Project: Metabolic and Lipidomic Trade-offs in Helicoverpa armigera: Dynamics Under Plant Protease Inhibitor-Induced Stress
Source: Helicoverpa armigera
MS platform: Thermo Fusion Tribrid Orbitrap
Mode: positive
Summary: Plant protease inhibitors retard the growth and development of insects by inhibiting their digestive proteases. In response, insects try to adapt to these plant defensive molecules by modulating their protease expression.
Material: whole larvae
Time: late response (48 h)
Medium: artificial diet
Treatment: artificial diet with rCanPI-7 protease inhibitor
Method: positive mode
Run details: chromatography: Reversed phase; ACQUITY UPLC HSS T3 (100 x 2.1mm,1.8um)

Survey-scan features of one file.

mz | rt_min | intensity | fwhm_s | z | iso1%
781.591 | 12.23 | 2.0e5 | 10 | - | -
838.632 | 12.26 | 6.5e5 | 23 | - | -
870.662 | 12.26 | 3.1e5 | 14 | 1 | 65
438.467 | 12.26 | 3.0e5 | 9 | - | -
797.615 | 12.29 | 9.5e5 | 12 | 1 | 35
876.571 | 12.29 | 9.2e5 | 22 | 1 | 54
794.568 | 12.29 | 5.9e5 | 16 | - | -
755.603 | 12.29 | 5.3e5 | 12 | - | -
415.357 | 12.29 | 4.5e5 | 27 | - | -
1188.754 | 12.29 | 4.0e5 | 12 | - | -
850.555 | 12.29 | 2.3e5 | 14 | - | -
967.772 | 12.29 | 2.0e5 | 9 | - | -
796.077 | 12.29 | 1.9e5 | 10 | - | -
752.576 | 12.29 | 1.9e5 | 9 | - | -
702.543 | 12.29 | 1.6e5 | 7 | - | -
629.512 | 12.32 | 3.5e5 | 14 | - | -
821.575 | 12.32 | 1.5e5 | 11 | - | -
554.514 | 12.32 | 1.4e5 | 21 | - | -
796.584 | 12.35 | 7.9e5 | 14 | - | -
626.536 | 12.35 | 6.7e5 | 12 | 1 | 35
719.608 | 12.35 | 1.8e5 | 12 | - | -
766.574 | 12.35 | 1.7e5 | 9 | - | -
852.649 | 12.35 | 1.5e5 | 25 | - | -
585.486 | 12.35 | 1.2e5 | 11 | - | -
539.504 | 12.35 | 1.1e5 | 14 | - | -
502.317 | 12.35 | 8.7e4 | 21 | - | -
767.604 | 12.38 | 1.2e6 | 14 | 1 | 51
779.605 | 12.38 | 1.0e6 | 12 | 1 | 51
760.628 | 12.38 | 5.3e5 | 21 | - | -
834.599 | 12.38 | 4.9e5 | 33 | - | -
809.614 | 12.38 | 4.9e5 | 12 | 1 | 54
598.577 | 12.38 | 4.3e5 | 12 | - | -
565.520 | 12.38 | 3.7e5 | 18 | - | -
839.636 | 12.38 | 3.3e5 | 17 | - | -
433.368 | 12.38 | 2.8e5 | 40 | - | -
790.642 | 12.38 | 2.6e5 | 12 | - | -
654.604 | 12.38 | 2.0e5 | 18 | 1 | 54
804.550 | 12.38 | 1.6e5 | 9 | - | -
786.523 | 12.38 | 1.5e5 | 9 | - | -
583.550 | 12.38 | 9.7e4 | 25 | - | -
